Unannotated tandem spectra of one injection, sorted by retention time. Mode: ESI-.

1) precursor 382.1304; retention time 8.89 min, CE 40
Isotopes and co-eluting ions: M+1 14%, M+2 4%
(61.9883, 12),
(183.0121, 31),
(198.0353, 1),
(297.1530, 100),
(298.1567, 2),
(382.1307, 10)

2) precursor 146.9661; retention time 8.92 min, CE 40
(61.9883, 100),
(65.4971, 3),
(75.2179, 3),
(87.4791, 2),
(89.0243, 4),
(123.1411, 3),
(132.7109, 3)

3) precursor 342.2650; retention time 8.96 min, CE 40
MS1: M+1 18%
(93.0493, 63),
(103.1315, 60),
(111.1326, 63),
(152.0374, 60),
(208.2496, 94),
(288.6918, 65),
(302.9896, 100)

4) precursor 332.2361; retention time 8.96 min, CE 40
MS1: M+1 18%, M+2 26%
(59.9459, 54),
(61.9883, 100),
(95.9639, 53),
(124.0076, 52),
(155.8255, 54),
(170.8799, 48),
(208.2462, 56),
(225.8908, 55),
(302.9815, 90),
(320.0169, 56)

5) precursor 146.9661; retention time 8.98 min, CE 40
(50.0534, 3),
(61.9883, 100),
(83.1143, 3),
(89.0243, 3),
(117.9660, 3),
(144.0314, 3)

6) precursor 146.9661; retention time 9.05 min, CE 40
(53.0060, 4),
(54.4509, 3),
(57.6608, 3),
(61.9883, 100),
(71.8321, 3),
(75.1919, 3),
(80.3362, 3),
(98.1366, 4),
(99.6048, 4),
(110.2237, 3)

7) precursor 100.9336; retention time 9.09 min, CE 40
(69.0923, 6),
(69.9240, 6),
(73.0295, 9),
(76.1035, 6),
(100.9337, 100)

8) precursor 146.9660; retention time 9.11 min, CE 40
(53.9804, 3),
(61.9883, 100),
(114.8817, 4),
(127.9593, 4)

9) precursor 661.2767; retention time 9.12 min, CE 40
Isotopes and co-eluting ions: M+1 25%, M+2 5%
(78.9590, 100),
(96.9697, 6),
(152.9960, 58),
(171.0065, 50),
(227.0324, 3),
(245.0427, 2),
(279.2324, 6),
(311.1686, 8),
(433.2363, 19),
(661.2774, 21)

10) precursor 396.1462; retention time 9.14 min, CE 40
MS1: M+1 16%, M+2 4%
(61.9883, 10),
(170.0044, 1),
(183.0122, 35),
(311.1687, 100),
(312.1723, 1),
(396.1464, 10)

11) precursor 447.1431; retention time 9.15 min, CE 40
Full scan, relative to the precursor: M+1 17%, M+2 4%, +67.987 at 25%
(170.0043, 1),
(183.0121, 22),
(311.1687, 100),
(379.1560, 5)

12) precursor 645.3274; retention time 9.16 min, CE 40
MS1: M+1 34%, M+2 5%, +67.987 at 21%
(183.0122, 30),
(311.1688, 100),
(312.1722, 2),
(645.3284, 14)

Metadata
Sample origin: Mus musculus
MS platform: Thermo Q Exactive HF hybrid Orbitrap
Time: 2 days
Treatment: cold exposure 4 C
Method: negative mode, BEH C18
Material: brown adipose tissue
Genotype: wild type
Dataset: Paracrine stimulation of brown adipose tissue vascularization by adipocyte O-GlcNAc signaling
